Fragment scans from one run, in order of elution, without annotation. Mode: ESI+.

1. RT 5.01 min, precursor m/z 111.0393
    peak 99.5322 / 100
    peak 98.5124 / 51
    peak 96.0255 / 37

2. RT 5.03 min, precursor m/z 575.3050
    peak 189.1110 / 100
    peak 199.0972 / 84
    peak 415.2323 / 84
    peak 227.1225 / 79
    peak 567.2154 / 52
    peak 162.0291 / 51
    peak 355.2108 / 50
    peak 573.7012 / 50
    peak 289.2651 / 49
    peak 511.9002 / 49
    peak 470.8393 / 48
    peak 381.2071 / 46
    peak 293.2243 / 45
    peak 516.8506 / 45
    peak 543.3262 / 45
    peak 433.2474 / 44
    peak 557.3118 / 44
    peak 82.9459 / 43

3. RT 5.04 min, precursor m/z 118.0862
    peak 118.0869 / 100
    peak 107.5203 / 28

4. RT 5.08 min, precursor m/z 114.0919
    peak 114.0919 / 100
    peak 96.8454 / 22

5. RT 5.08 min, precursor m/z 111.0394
    peak 79.0148 / 100
    peak 100.0346 / 97
    peak 97.0274 / 95
    peak 99.0133 / 95
    peak 88.0218 / 77

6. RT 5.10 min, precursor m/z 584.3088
    peak 385.2589 / 100
    peak 532.2943 / 96
    peak 425.1794 / 93
    peak 353.2428 / 92
    peak 162.0317 / 87
    peak 403.0928 / 86
    peak 373.2189 / 84
    peak 388.8721 / 82
    peak 243.1225 / 80
    peak 548.3609 / 80
    peak 449.2402 / 76
    peak 106.0740 / 73
    peak 265.1457 / 70
    peak 269.1421 / 70
    peak 397.2352 / 70
    peak 498.9709 / 70
    peak 447.9939 / 69
    peak 137.0602 / 68

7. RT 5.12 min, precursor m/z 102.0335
    peak 79.0177 / 100
    peak 99.5341 / 46
    peak 90.4744 / 27

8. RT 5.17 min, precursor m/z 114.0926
    peak 114.0922 / 100
    peak 82.5354 / 23

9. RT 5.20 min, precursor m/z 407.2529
    peak 407.2513 / 100
    peak 155.1401 / 52
    peak 121.0393 / 51
    peak 389.2372 / 47
    peak 162.9058 / 29
    peak 160.1167 / 26
    peak 93.0443 / 25
    peak 82.9459 / 23
    peak 250.1184 / 22
    peak 391.2557 / 22
    peak 95.0856 / 21
    peak 133.1002 / 21
    peak 251.1948 / 21
    peak 405.2189 / 21
    peak 122.0445 / 20
    peak 167.1038 / 18
    peak 305.1415 / 18
    peak 347.2455 / 18

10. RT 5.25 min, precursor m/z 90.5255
    peak 88.0230 / 100
    peak 75.4989 / 51
    peak 88.5224 / 46
    peak 88.9269 / 30

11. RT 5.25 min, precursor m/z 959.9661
    peak 959.9668 / 100
    peak 237.1281 / 53
    peak 329.1364 / 51
    peak 948.8309 / 49
    peak 480.1725 / 48
    peak 177.0488 / 47
    peak 195.1064 / 43
    peak 449.2867 / 43
    peak 705.0294 / 41
    peak 465.1671 / 40
    peak 197.1191 / 40
    peak 885.4048 / 40
    peak 254.1717 / 39
    peak 111.0803 / 38
    peak 279.0716 / 38
    peak 571.1901 / 38
    peak 797.2029 / 38
    peak 459.1967 / 37

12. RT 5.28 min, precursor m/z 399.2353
    peak 399.2362 / 100
    peak 365.2473 / 16
    peak 129.0945 / 13
    peak 355.1775 / 11
    peak 90.9744 / 10
    peak 153.0871 / 10
    peak 201.9915 / 10
    peak 206.9260 / 10
    peak 186.1485 / 9
    peak 93.0683 / 9
    peak 291.1518 / 8
    peak 175.1127 / 8
    peak 397.2476 / 8
    peak 261.0830 / 7
    peak 327.0986 / 7
    peak 319.1904 / 7
    peak 333.1086 / 7
    peak 381.2639 / 6

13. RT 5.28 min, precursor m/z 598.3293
    peak 598.3314 / 100
    peak 561.3370 / 49
    peak 109.0989 / 41
    peak 448.2427 / 39
    peak 279.2080 / 37
    peak 294.1036 / 37
    peak 486.0454 / 35
    peak 251.1322 / 35
    peak 398.3022 / 34
    peak 203.1657 / 33
    peak 209.0965 / 33
    peak 579.3774 / 32
    peak 409.2236 / 31
    peak 205.0829 / 31
    peak 283.1314 / 31
    peak 477.7192 / 30
    peak 595.3309 / 30
    peak 93.0683 / 29

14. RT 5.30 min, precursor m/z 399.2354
    peak 399.2343 / 100
    peak 135.0015 / 11
    peak 397.1683 / 10
    peak 319.0412 / 8
    peak 80.9467 / 8
    peak 319.1442 / 8
    peak 203.0222 / 7
    peak 368.2052 / 7
    peak 273.1458 / 7
    peak 385.1573 / 7
    peak 393.7685 / 7
    peak 354.2078 / 7
    peak 395.7592 / 6
    peak 191.1065 / 6
    peak 393.8711 / 6
    peak 397.2713 / 6
    peak 339.2905 / 6
    peak 245.0608 / 6

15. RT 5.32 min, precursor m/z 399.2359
    peak 399.2355 / 100
    peak 227.0618 / 20
    peak 379.3155 / 20
    peak 193.1288 / 19
    peak 362.2555 / 19
    peak 189.1273 / 18
    peak 255.1202 / 18
    peak 386.1134 / 16
    peak 284.9772 / 16
    peak 196.1379 / 15
    peak 226.1550 / 15
    peak 281.0610 / 15
    peak 153.0525 / 14
    peak 167.1065 / 14
    peak 313.1317 / 14
    peak 360.9060 / 12
    peak 196.1073 / 10
    peak 390.8466 / 10

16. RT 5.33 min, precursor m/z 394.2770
    peak 290.2425 / 100
    peak 335.3052 / 76
    peak 268.2596 / 59
    peak 392.2588 / 52
    peak 359.2504 / 51
    peak 230.1908 / 50
    peak 126.0542 / 47
    peak 264.1368 / 43
    peak 227.1427 / 42
    peak 137.1347 / 41
    peak 119.0696 / 41
    peak 335.6893 / 41
    peak 367.2214 / 37
    peak 129.0560 / 37
    peak 269.2629 / 37
    peak 372.1483 / 37
    peak 147.9484 / 36
    peak 107.0837 / 35

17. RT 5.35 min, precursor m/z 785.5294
    peak 268.2636 / 100
    peak 371.3267 / 62
    peak 269.2651 / 23
    peak 372.3275 / 21
    peak 393.3004 / 8
    peak 373.3276 / 4
    peak 280.6944 / 3
    peak 270.2694 / 2
    peak 77.0946 / 2
    peak 302.0691 / 2
    peak 190.2114 / 2
    peak 237.1481 / 2
    peak 371.4091 / 2
    peak 373.3878 / 2
    peak 542.2748 / 2

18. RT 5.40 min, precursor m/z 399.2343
    peak 399.2320 / 100
    peak 109.0988 / 24
    peak 144.1073 / 16
    peak 373.1191 / 16
    peak 383.8628 / 15
    peak 95.0850 / 13
    peak 197.0856 / 13
    peak 316.8893 / 12
    peak 379.3193 / 12
    peak 222.8933 / 12
    peak 227.0887 / 11
    peak 383.2593 / 11
    peak 126.9665 / 11
    peak 260.2098 / 11
    peak 306.1878 / 10
    peak 352.2534 / 10
    peak 339.2426 / 10
    peak 339.2682 / 10

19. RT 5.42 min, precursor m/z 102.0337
    peak 97.0295 / 100
    peak 88.0219 / 35
    peak 79.0160 / 32
    peak 79.0514 / 9

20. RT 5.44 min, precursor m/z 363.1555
    peak 363.1529 / 100
    peak 347.3126 / 72
    peak 143.0854 / 62
    peak 185.1219 / 62
    peak 320.8938 / 59
    peak 236.9323 / 57
    peak 345.2964 / 52
    peak 228.1686 / 51
    peak 195.0815 / 50
    peak 268.8392 / 46
    peak 147.0793 / 44
    peak 133.0932 / 42
    peak 285.2224 / 41
    peak 305.1315 / 39
    peak 347.2792 / 38
    peak 315.1472 / 34
    peak 329.2592 / 34
    peak 317.0912 / 24

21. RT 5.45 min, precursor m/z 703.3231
    peak 363.1532 / 100
    peak 381.1640 / 34
    peak 364.1586 / 28
    peak 683.4346 / 24
    peak 701.2849 / 24
    peak 324.1569 / 19
    peak 335.2126 / 18
    peak 264.1078 / 17
    peak 645.3614 / 17
    peak 294.1989 / 17
    peak 701.3680 / 17
    peak 183.0827 / 17
    peak 365.1357 / 17
    peak 251.1983 / 16
    peak 271.1551 / 16
    peak 227.1259 / 16
    peak 382.1707 / 16
    peak 167.1092 / 15

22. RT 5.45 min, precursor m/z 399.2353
    peak 399.2365 / 100
    peak 133.0843 / 18
    peak 306.1393 / 18
    peak 179.1261 / 16
    peak 339.1403 / 16
    peak 338.1526 / 15
    peak 133.0636 / 14
    peak 338.2147 / 14
    peak 109.0968 / 14
    peak 250.1565 / 14
    peak 171.0667 / 13
    peak 172.9831 / 13
    peak 209.1165 / 13
    peak 397.2107 / 13
    peak 192.1412 / 12
    peak 259.0024 / 12
    peak 351.1576 / 11
    peak 191.1147 / 11

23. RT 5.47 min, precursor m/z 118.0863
    peak 118.0846 / 100
    peak 118.2943 / 7
    peak 118.4132 / 5

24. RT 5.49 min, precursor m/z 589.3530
    peak 227.1241 / 100
    peak 203.1089 / 52
    peak 153.0968 / 51
    peak 199.0637 / 46
    peak 209.1193 / 44
    peak 251.1478 / 44
    peak 385.2312 / 43
    peak 587.2895 / 40
    peak 218.1524 / 40
    peak 429.2458 / 39
    peak 125.0941 / 38
    peak 499.9174 / 37
    peak 573.3795 / 37
    peak 338.2255 / 36
    peak 161.0136 / 35
    peak 210.0633 / 35
    peak 464.2115 / 34
    peak 537.2825 / 34

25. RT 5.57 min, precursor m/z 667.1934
    peak 353.0775 / 100
    peak 204.1273 / 17
    peak 315.1224 / 14
    peak 511.2890 / 13
    peak 374.7107 / 12
    peak 294.2023 / 12
    peak 664.2999 / 11
    peak 652.2274 / 11
    peak 230.1034 / 10
    peak 235.1669 / 10
    peak 638.2400 / 10
    peak 303.9103 / 10
    peak 626.3829 / 10
    peak 352.2051 / 10
    peak 208.0656 / 9
    peak 223.1309 / 9
    peak 333.0104 / 9
    peak 355.1286 / 9

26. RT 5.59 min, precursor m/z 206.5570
    peak 105.0328 / 100
    peak 195.0511 / 88
    peak 204.0563 / 81
    peak 151.0963 / 52
    peak 106.0392 / 48
    peak 197.0092 / 47
    peak 149.0968 / 36
    peak 125.9883 / 31
    peak 77.0370 / 27
    peak 161.9938 / 10

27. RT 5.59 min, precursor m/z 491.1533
    peak 334.0916 / 100
    peak 335.2307 / 50
    peak 346.2167 / 48
    peak 489.3713 / 48
    peak 263.0814 / 47
    peak 215.0307 / 46
    peak 363.1718 / 46
    peak 336.0865 / 45
    peak 335.1033 / 44
    peak 155.0908 / 43
    peak 165.1286 / 43
    peak 149.0653 / 42
    peak 178.9957 / 42
    peak 187.1342 / 42
    peak 150.0644 / 40
    peak 337.1005 / 37
    peak 422.1967 / 35
    peak 247.1408 / 34

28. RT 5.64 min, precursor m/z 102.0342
    peak 97.0313 / 100
    peak 88.0237 / 95
    peak 79.0212 / 89

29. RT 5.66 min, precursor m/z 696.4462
    peak 340.2139 / 100
    peak 183.1714 / 19
    peak 345.1686 / 19
    peak 683.3104 / 19
    peak 341.2188 / 16
    peak 158.0440 / 15
    peak 342.2187 / 15
    peak 379.1457 / 14
    peak 694.4113 / 14
    peak 184.1789 / 12
    peak 332.6584 / 12
    peak 323.1891 / 11
    peak 551.1575 / 11
    peak 123.1208 / 10
    peak 343.1863 / 10
    peak 343.2231 / 10
    peak 281.1076 / 10
    peak 323.2360 / 10

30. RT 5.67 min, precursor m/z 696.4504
    peak 340.2153 / 100
    peak 183.1739 / 50
    peak 341.2182 / 29
    peak 184.1834 / 27
    peak 379.1432 / 26
    peak 172.8706 / 17
    peak 683.3278 / 17
    peak 300.9785 / 17
    peak 619.3773 / 17
    peak 457.2859 / 16
    peak 384.1433 / 16
    peak 336.9818 / 16
    peak 165.1617 / 15
    peak 249.1261 / 15
    peak 694.4596 / 15
    peak 265.1814 / 15
    peak 123.0808 / 15
    peak 355.0124 / 15

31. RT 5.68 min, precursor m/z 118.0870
    peak 118.0866 / 100
    peak 116.9683 / 22
    peak 118.1560 / 7

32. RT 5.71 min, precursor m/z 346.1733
    peak 163.0059 / 100
    peak 121.0999 / 23
    peak 95.0869 / 18
    peak 181.0146 / 17
    peak 327.1989 / 17
    peak 329.2770 / 15
    peak 210.1208 / 14
    peak 327.2672 / 14
    peak 237.2198 / 12
    peak 303.0581 / 10
    peak 195.9514 / 10
    peak 346.1744 / 10
    peak 265.2266 / 9
    peak 223.1575 / 7
    peak 312.2352 / 7
    peak 344.1298 / 7

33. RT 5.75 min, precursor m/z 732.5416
    peak 732.5446 / 100
    peak 251.1256 / 40
    peak 347.1197 / 37
    peak 297.1659 / 35
    peak 117.0909 / 34
    peak 237.1709 / 34
    peak 257.1628 / 34
    peak 427.2726 / 33
    peak 450.8429 / 32
    peak 274.9128 / 31
    peak 399.1712 / 31
    peak 543.3682 / 30
    peak 297.2379 / 29
    peak 713.5001 / 28
    peak 199.8947 / 28
    peak 355.7769 / 28
    peak 633.3375 / 28
    peak 715.5322 / 28

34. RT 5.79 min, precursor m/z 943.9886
    peak 943.9901 / 100
    peak 785.3081 / 25
    peak 905.2173 / 24
    peak 933.9353 / 24
    peak 839.5031 / 23
    peak 889.2234 / 22
    peak 506.7003 / 21
    peak 367.2744 / 21
    peak 701.4123 / 21
    peak 389.2208 / 20
    peak 759.8254 / 20
    peak 315.1785 / 19
    peak 358.1390 / 19
    peak 863.3431 / 19
    peak 239.0788 / 17
    peak 578.8835 / 17
    peak 355.1544 / 17
    peak 475.0802 / 17

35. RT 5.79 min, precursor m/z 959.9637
    peak 121.0670 / 100
    peak 567.0825 / 52
    peak 478.2137 / 47
    peak 205.1195 / 44
    peak 361.1361 / 44
    peak 242.1408 / 43
    peak 742.4348 / 42
    peak 915.0588 / 41
    peak 915.3475 / 40
    peak 945.5811 / 39
    peak 370.1717 / 38
    peak 253.1393 / 36
    peak 700.1966 / 36
    peak 875.3177 / 36
    peak 957.8835 / 36
    peak 523.3015 / 36
    peak 381.2573 / 35
    peak 891.1747 / 35

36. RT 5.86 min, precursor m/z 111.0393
    peak 88.0214 / 100
    peak 99.0157 / 65
    peak 98.9381 / 61
    peak 97.0277 / 56
    peak 100.0366 / 55
    peak 87.0046 / 53
    peak 111.0362 / 52
    peak 91.0293 / 50
    peak 96.0080 / 50
    peak 97.0490 / 46
    peak 102.9827 / 30

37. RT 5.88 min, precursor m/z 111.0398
    peak 99.0114 / 100
    peak 99.5105 / 43
    peak 108.5203 / 41
    peak 97.0264 / 39
    peak 98.5085 / 39
    peak 99.5303 / 32
    peak 87.0028 / 9

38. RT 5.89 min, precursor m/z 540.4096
    peak 540.4022 / 100
    peak 368.2738 / 69
    peak 236.1588 / 68
    peak 159.1348 / 52
    peak 111.0783 / 51
    peak 363.2381 / 50
    peak 164.1058 / 49
    peak 396.2496 / 49
    peak 90.9801 / 48
    peak 125.0897 / 47
    peak 159.0747 / 47
    peak 144.1097 / 46
    peak 471.3446 / 46
    peak 311.0563 / 46
    peak 357.1658 / 46
    peak 503.3137 / 46
    peak 93.0740 / 45
    peak 225.1398 / 45

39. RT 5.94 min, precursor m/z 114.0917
    peak 114.0914 / 100
    peak 91.5402 / 41

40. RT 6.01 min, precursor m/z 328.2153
    peak 182.0914 / 100
    peak 187.0335 / 92
    peak 306.1565 / 85
    peak 252.0495 / 72
    peak 209.1179 / 68
    peak 270.2498 / 68
    peak 312.6744 / 63
    peak 229.0882 / 61
    peak 112.0777 / 60
    peak 169.1893 / 57
    peak 111.1138 / 56
    peak 158.0857 / 56
    peak 309.2181 / 56
    peak 313.1667 / 56
    peak 179.0142 / 54
    peak 231.2476 / 54
    peak 233.0302 / 51
    peak 313.2723 / 51

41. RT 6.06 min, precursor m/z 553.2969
    peak 473.3446 / 100
    peak 474.3507 / 47
    peak 191.1146 / 43
    peak 250.9335 / 43
    peak 378.0157 / 43
    peak 125.0319 / 40
    peak 128.9544 / 40
    peak 227.2026 / 40
    peak 331.2207 / 40
    peak 341.0942 / 40
    peak 381.2344 / 40
    peak 538.3382 / 40
    peak 175.0784 / 39
    peak 377.2238 / 38
    peak 495.3099 / 38
    peak 519.3305 / 38
    peak 333.2172 / 36
    peak 338.1816 / 36

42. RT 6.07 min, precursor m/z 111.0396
    peak 88.0218 / 100
    peak 97.0255 / 66
    peak 87.0048 / 64
    peak 108.0052 / 55
    peak 90.0061 / 51
    peak 109.0386 / 46
    peak 111.0384 / 44
    peak 106.0146 / 34

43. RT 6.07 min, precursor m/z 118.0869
    peak 118.0869 / 100

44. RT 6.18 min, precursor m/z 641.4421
    peak 137.1325 / 100
    peak 329.8726 / 90
    peak 623.4298 / 79
    peak 641.4411 / 74
    peak 255.2352 / 62
    peak 443.3233 / 62
    peak 327.2292 / 58
    peak 459.1371 / 56
    peak 636.8997 / 56
    peak 375.2727 / 56
    peak 563.4108 / 55
    peak 111.0782 / 54
    peak 518.3253 / 54
    peak 636.4131 / 54
    peak 624.4308 / 51
    peak 470.1367 / 50
    peak 481.4846 / 50
    peak 225.1278 / 49

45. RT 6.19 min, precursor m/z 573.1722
    peak 573.1723 / 100
    peak 177.1108 / 9
    peak 134.0860 / 7
    peak 457.2202 / 7
    peak 133.0865 / 7
    peak 325.0916 / 6
    peak 383.2361 / 6
    peak 571.3137 / 6
    peak 414.9774 / 6
    peak 554.3969 / 6
    peak 571.4041 / 6
    peak 221.1428 / 6
    peak 227.1936 / 6
    peak 282.1519 / 6
    peak 264.8804 / 6
    peak 473.1848 / 6
    peak 462.9061 / 6
    peak 538.4028 / 5

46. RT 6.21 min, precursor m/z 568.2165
    peak 149.0593 / 100
    peak 341.1021 / 57
    peak 193.0844 / 36
    peak 150.0643 / 32
    peak 385.1257 / 25
    peak 342.1053 / 20
    peak 194.0902 / 18
    peak 105.0365 / 18
    peak 256.9396 / 17
    peak 341.1676 / 17
    peak 111.0426 / 16
    peak 403.2047 / 16
    peak 289.1030 / 15
    peak 565.3470 / 15
    peak 235.1211 / 15
    peak 295.2226 / 15
    peak 568.2197 / 14
    peak 311.1999 / 14

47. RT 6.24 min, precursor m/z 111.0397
    peak 79.0195 / 100
    peak 87.0046 / 99
    peak 97.0294 / 99
    peak 95.1140 / 88
    peak 99.0152 / 81

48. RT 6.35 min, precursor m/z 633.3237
    peak 633.3227 / 100
    peak 514.3741 / 23
    peak 565.3419 / 17
    peak 243.1225 / 17
    peak 335.2595 / 15
    peak 206.7856 / 15
    peak 216.0959 / 15
    peak 239.0925 / 14
    peak 258.1103 / 14
    peak 300.2028 / 14
    peak 177.1095 / 13
    peak 170.1084 / 13
    peak 308.1911 / 13
    peak 451.1128 / 13
    peak 373.9219 / 12
    peak 629.4160 / 12
    peak 107.0981 / 12
    peak 133.0880 / 12

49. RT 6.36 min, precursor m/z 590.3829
    peak 133.0886 / 100
    peak 191.1090 / 59
    peak 164.1082 / 42
    peak 155.0956 / 39
    peak 291.2369 / 38
    peak 381.2264 / 35
    peak 165.0875 / 34
    peak 303.1861 / 34
    peak 85.0997 / 33
    peak 188.0979 / 32
    peak 348.9256 / 32
    peak 586.3981 / 32
    peak 124.0800 / 31
    peak 469.3624 / 31
    peak 579.6971 / 31
    peak 177.1163 / 30
    peak 199.0916 / 29
    peak 481.2618 / 29

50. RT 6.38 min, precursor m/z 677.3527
    peak 677.3506 / 100
    peak 557.4031 / 29
    peak 575.4120 / 18
    peak 190.1183 / 16
    peak 281.0843 / 15
    peak 255.1488 / 14
    peak 558.3941 / 13
    peak 659.4103 / 13
    peak 413.1933 / 12
    peak 578.4345 / 12
    peak 513.2775 / 12
    peak 251.1886 / 11
    peak 413.2499 / 11
    peak 576.4080 / 11
    peak 237.1617 / 10
    peak 426.2295 / 10
    peak 621.4122 / 10
    peak 163.1064 / 10

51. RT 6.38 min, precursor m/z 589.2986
    peak 589.2983 / 100
    peak 585.7150 / 20
    peak 469.3543 / 15
    peak 234.1254 / 15
    peak 586.3647 / 15
    peak 137.0998 / 14
    peak 509.3398 / 13
    peak 509.4026 / 13
    peak 225.1576 / 10
    peak 265.1651 / 10
    peak 512.3637 / 10
    peak 121.0649 / 10
    peak 165.0851 / 10
    peak 327.1989 / 9
    peak 274.2177 / 9
    peak 295.6975 / 9
    peak 195.0508 / 9
    peak 532.1660 / 9

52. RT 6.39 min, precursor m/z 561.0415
    peak 482.4036 / 100
    peak 465.3754 / 45
    peak 247.2047 / 42
    peak 421.7188 / 42
    peak 133.0853 / 34
    peak 556.3549 / 34
    peak 87.0468 / 33
    peak 135.0853 / 30
    peak 177.1109 / 30
    peak 394.2535 / 29
    peak 173.0980 / 28
    peak 353.2466 / 28
    peak 86.1058 / 27
    peak 167.1193 / 27
    peak 305.8616 / 27
    peak 358.8958 / 27
    peak 166.1058 / 27
    peak 128.1548 / 26

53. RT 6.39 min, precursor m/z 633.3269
    peak 633.3265 / 100
    peak 513.3730 / 24
    peak 514.3803 / 9
    peak 147.0791 / 9
    peak 516.4259 / 9
    peak 529.3690 / 8
    peak 625.9474 / 8
    peak 143.1090 / 8
    peak 467.3131 / 8
    peak 224.1594 / 8
    peak 249.1762 / 8
    peak 270.1639 / 8
    peak 395.3041 / 7
    peak 539.2332 / 7
    peak 586.3694 / 7
    peak 113.0817 / 7
    peak 304.2151 / 7
    peak 284.1622 / 7

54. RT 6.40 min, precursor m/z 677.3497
    peak 677.3508 / 100
    peak 557.4023 / 18
    peak 538.9424 / 12
    peak 193.0901 / 12
    peak 565.3610 / 12
    peak 340.7050 / 11
    peak 247.2051 / 10
    peak 331.2567 / 9
    peak 675.3456 / 9
    peak 216.1018 / 9
    peak 644.3411 / 9
    peak 345.0560 / 9
    peak 199.1057 / 9
    peak 229.1604 / 9
    peak 93.0720 / 9
    peak 625.4625 / 9
    peak 463.8087 / 8
    peak 521.8613 / 8

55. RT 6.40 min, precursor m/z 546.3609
    peak 133.0871 / 100
    peak 468.3933 / 91
    peak 89.0620 / 54
    peak 283.1721 / 47
    peak 451.3600 / 47
    peak 469.3828 / 42
    peak 85.1034 / 34
    peak 105.0731 / 31
    peak 132.8205 / 29
    peak 142.0930 / 29
    peak 541.3495 / 27
    peak 241.1304 / 26
    peak 199.1253 / 25
    peak 432.2756 / 25
    peak 119.0891 / 24
    peak 285.7797 / 24
    peak 297.0938 / 24
    peak 161.0917 / 24

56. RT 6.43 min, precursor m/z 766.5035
    peak 133.0887 / 100
    peak 124.0844 / 96
    peak 716.3857 / 96
    peak 315.1962 / 89
    peak 763.3892 / 88
    peak 766.5129 / 88
    peak 211.1362 / 87
    peak 763.4518 / 84
    peak 451.3112 / 83
    peak 285.2387 / 82
    peak 117.0908 / 80
    peak 619.3074 / 80
    peak 85.0263 / 75
    peak 192.0720 / 75
    peak 737.0010 / 75
    peak 176.1055 / 74
    peak 337.2095 / 74
    peak 393.1763 / 74

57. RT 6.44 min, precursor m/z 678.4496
    peak 678.4551 / 100
    peak 557.4012 / 53
    peak 669.9373 / 23
    peak 133.0858 / 19
    peak 291.2347 / 19
    peak 349.1928 / 19
    peak 670.4397 / 19
    peak 341.1929 / 18
    peak 670.9507 / 18
    peak 247.2499 / 17
    peak 124.0777 / 16
    peak 136.1099 / 16
    peak 375.2189 / 15
    peak 151.1841 / 15
    peak 89.0598 / 14
    peak 255.1390 / 14
    peak 451.2858 / 14
    peak 132.0746 / 14

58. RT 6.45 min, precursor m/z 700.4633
    peak 700.4699 / 100
    peak 133.0863 / 73
    peak 691.9554 / 53
    peak 371.1680 / 51
    peak 177.1108 / 41
    peak 146.1042 / 36
    peak 605.4233 / 36
    peak 697.4285 / 35
    peak 577.7266 / 33
    peak 227.2009 / 31
    peak 89.0618 / 31
    peak 588.2864 / 30
    peak 251.0750 / 30
    peak 297.1690 / 30
    peak 692.9479 / 29
    peak 230.1483 / 28
    peak 166.0902 / 28
    peak 606.4233 / 27

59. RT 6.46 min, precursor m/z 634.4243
    peak 556.4391 / 100
    peak 634.4250 / 78
    peak 177.1147 / 45
    peak 513.3744 / 43
    peak 626.4142 / 36
    peak 133.0875 / 33
    peak 371.2237 / 33
    peak 625.9034 / 28
    peak 353.2689 / 24
    peak 89.0611 / 23
    peak 501.2781 / 23
    peak 300.1925 / 22
    peak 251.1255 / 21
    peak 626.9066 / 20
    peak 169.1918 / 20
    peak 221.1574 / 20
    peak 291.2294 / 20
    peak 125.1318 / 20

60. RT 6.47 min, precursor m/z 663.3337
    peak 663.3360 / 100
    peak 543.3884 / 22
    peak 223.1319 / 14
    peak 661.4644 / 13
    peak 661.4529 / 10
    peak 227.2324 / 10
    peak 459.3498 / 10
    peak 169.1091 / 10
    peak 159.0996 / 8
    peak 337.2243 / 8
    peak 435.1736 / 8
    peak 516.4484 / 8
    peak 133.0887 / 7
    peak 314.1384 / 7
    peak 332.2089 / 7
    peak 390.2335 / 7
    peak 231.1750 / 7
    peak 237.1157 / 7

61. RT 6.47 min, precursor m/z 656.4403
    peak 561.3950 / 100
    peak 656.4426 / 56
    peak 227.2013 / 55
    peak 562.4016 / 39
    peak 575.4214 / 39
    peak 157.1220 / 37
    peak 215.1660 / 25
    peak 133.0841 / 23
    peak 85.1033 / 22
    peak 124.0822 / 20
    peak 545.1442 / 20
    peak 89.0637 / 20
    peak 335.2741 / 19
    peak 650.9000 / 19
    peak 639.4825 / 19
    peak 115.0882 / 18
    peak 654.5033 / 17
    peak 135.1168 / 17

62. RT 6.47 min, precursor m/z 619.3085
    peak 619.3109 / 100
    peak 228.2014 / 41
    peak 345.2628 / 38
    peak 177.1237 / 36
    peak 323.1802 / 35
    peak 394.8615 / 35
    peak 107.0837 / 34
    peak 616.4049 / 33
    peak 124.9829 / 32
    peak 295.6872 / 31
    peak 217.1961 / 31
    peak 327.1484 / 30
    peak 339.7589 / 30
    peak 615.8840 / 30
    peak 566.4202 / 30
    peak 332.2234 / 29
    peak 416.2416 / 29
    peak 535.4866 / 29

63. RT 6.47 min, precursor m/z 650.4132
    peak 570.4521 / 100
    peak 133.0846 / 62
    peak 89.0581 / 44
    peak 571.4532 / 42
    peak 553.4260 / 40
    peak 184.0758 / 34
    peak 118.0911 / 29
    peak 219.1781 / 28
    peak 419.9243 / 28
    peak 90.0618 / 25
    peak 147.1249 / 25
    peak 241.1150 / 24
    peak 557.4431 / 24
    peak 135.0960 / 23
    peak 367.1108 / 23
    peak 128.1496 / 23
    peak 178.1251 / 23
    peak 453.7260 / 22

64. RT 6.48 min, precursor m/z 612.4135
    peak 227.1998 / 100
    peak 531.3854 / 55
    peak 612.4147 / 42
    peak 597.4193 / 39
    peak 603.8961 / 29
    peak 177.1148 / 27
    peak 124.0753 / 22
    peak 532.3914 / 22
    peak 228.2005 / 21
    peak 221.1353 / 20
    peak 146.0947 / 20
    peak 93.0720 / 19
    peak 400.3077 / 19
    peak 488.3132 / 19
    peak 511.3740 / 19
    peak 226.9329 / 19
    peak 468.3450 / 19
    peak 610.4692 / 19

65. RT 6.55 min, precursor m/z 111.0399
    peak 97.0314 / 100
    peak 87.0046 / 87
    peak 79.0182 / 79
    peak 99.0153 / 79
    peak 100.9533 / 47
    peak 79.9766 / 8

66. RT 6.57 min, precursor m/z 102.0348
    peak 88.0221 / 100
    peak 97.0274 / 54
    peak 84.9622 / 52

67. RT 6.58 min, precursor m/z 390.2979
    peak 151.0961 / 100
    peak 373.2032 / 81
    peak 163.1088 / 77
    peak 357.2291 / 74
    peak 289.2819 / 73
    peak 368.1855 / 70
    peak 371.3276 / 65
    peak 149.0213 / 64
    peak 208.9638 / 62
    peak 279.1709 / 62
    peak 150.0228 / 61
    peak 142.9972 / 57
    peak 327.2346 / 57
    peak 349.1780 / 55
    peak 375.2530 / 55
    peak 170.1032 / 54
    peak 235.1483 / 51
    peak 356.2716 / 50

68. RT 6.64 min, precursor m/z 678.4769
    peak 678.4798 / 100
    peak 149.1017 / 37
    peak 253.1998 / 33
    peak 311.2877 / 32
    peak 365.2699 / 32
    peak 352.6567 / 31
    peak 517.2986 / 31
    peak 255.2360 / 31
    peak 199.1311 / 30
    peak 217.2051 / 28
    peak 133.0938 / 28
    peak 178.1085 / 28
    peak 150.1010 / 27
    peak 191.1064 / 27
    peak 643.4146 / 27
    peak 314.2339 / 27
    peak 642.4305 / 25
    peak 163.1090 / 25

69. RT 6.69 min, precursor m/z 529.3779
    peak 177.1130 / 100
    peak 455.1842 / 59
    peak 247.2096 / 55
    peak 509.4356 / 51
    peak 85.1052 / 50
    peak 413.2600 / 49
    peak 509.3669 / 49
    peak 166.0776 / 48
    peak 134.0883 / 48
    peak 331.2244 / 45
    peak 428.2596 / 45
    peak 190.1211 / 43
    peak 529.3843 / 43
    peak 371.2094 / 43
    peak 527.4349 / 42
    peak 512.3656 / 40
    peak 331.1448 / 40
    peak 127.1480 / 39

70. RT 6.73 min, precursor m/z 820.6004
    peak 820.5997 / 100
    peak 133.0856 / 28
    peak 89.0600 / 23
    peak 177.1108 / 19
    peak 638.4056 / 15
    peak 789.9117 / 14
    peak 257.2639 / 13
    peak 125.0608 / 13
    peak 803.5648 / 13
    peak 243.1567 / 12
    peak 721.4929 / 11
    peak 131.0646 / 11
    peak 263.1491 / 11
    peak 455.3623 / 11
    peak 374.3682 / 11
    peak 652.3998 / 11
    peak 184.0738 / 10
    peak 418.3535 / 10

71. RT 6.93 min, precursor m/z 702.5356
    peak 702.5330 / 100
    peak 133.0854 / 70
    peak 89.0595 / 45
    peak 177.1077 / 44
    peak 325.2627 / 36
    peak 161.1171 / 34
    peak 314.1845 / 29
    peak 113.0628 / 28
    peak 102.0669 / 27
    peak 141.1610 / 26
    peak 114.0627 / 25
    peak 385.2781 / 25
    peak 363.1719 / 25
    peak 447.2245 / 25
    peak 454.3067 / 25
    peak 427.2277 / 24
    peak 699.9609 / 24
    peak 606.4291 / 23

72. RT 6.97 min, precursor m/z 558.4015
    peak 558.3981 / 100
    peak 133.0819 / 81
    peak 177.1096 / 69
    peak 387.8066 / 62
    peak 543.3805 / 62
    peak 97.1051 / 57
    peak 539.3533 / 57
    peak 234.0098 / 52
    peak 364.7835 / 52
    peak 458.7849 / 51
    peak 134.1181 / 49
    peak 165.0978 / 49
    peak 550.3851 / 47
    peak 552.8858 / 47
    peak 102.0649 / 46
    peak 144.0858 / 46
    peak 445.2338 / 44
    peak 227.2426 / 43

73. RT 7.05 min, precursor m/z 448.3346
    peak 369.2961 / 100
    peak 133.0858 / 63
    peak 221.1368 / 38
    peak 285.2420 / 31
    peak 185.0854 / 29
    peak 439.8246 / 27
    peak 203.0891 / 25
    peak 227.2355 / 25
    peak 413.2882 / 24
    peak 431.3108 / 23
    peak 414.2915 / 23
    peak 369.3329 / 23
    peak 254.1432 / 20
    peak 340.2116 / 20
    peak 340.7308 / 20
    peak 89.0750 / 19
    peak 442.2930 / 19
    peak 101.0592 / 18

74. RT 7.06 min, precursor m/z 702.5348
    peak 702.5329 / 100
    peak 633.4460 / 46
    peak 430.8015 / 40
    peak 634.4467 / 40
    peak 183.2064 / 39
    peak 529.3678 / 38
    peak 89.0600 / 37
    peak 283.2750 / 37
    peak 171.1056 / 35
    peak 407.2867 / 35
    peak 700.4288 / 35
    peak 397.2212 / 34
    peak 427.2891 / 34
    peak 177.1154 / 33
    peak 267.1760 / 33
    peak 274.9886 / 33
    peak 117.0909 / 33
    peak 259.1463 / 33

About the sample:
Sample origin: Homo sapiens
Acquired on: maXis
Material: skin swab, Arm
Method: C18 positive ESI, maXis Q-TOF
Time: week 5.5
Clinical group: healthy
Treatment: common beauty products applied
Study: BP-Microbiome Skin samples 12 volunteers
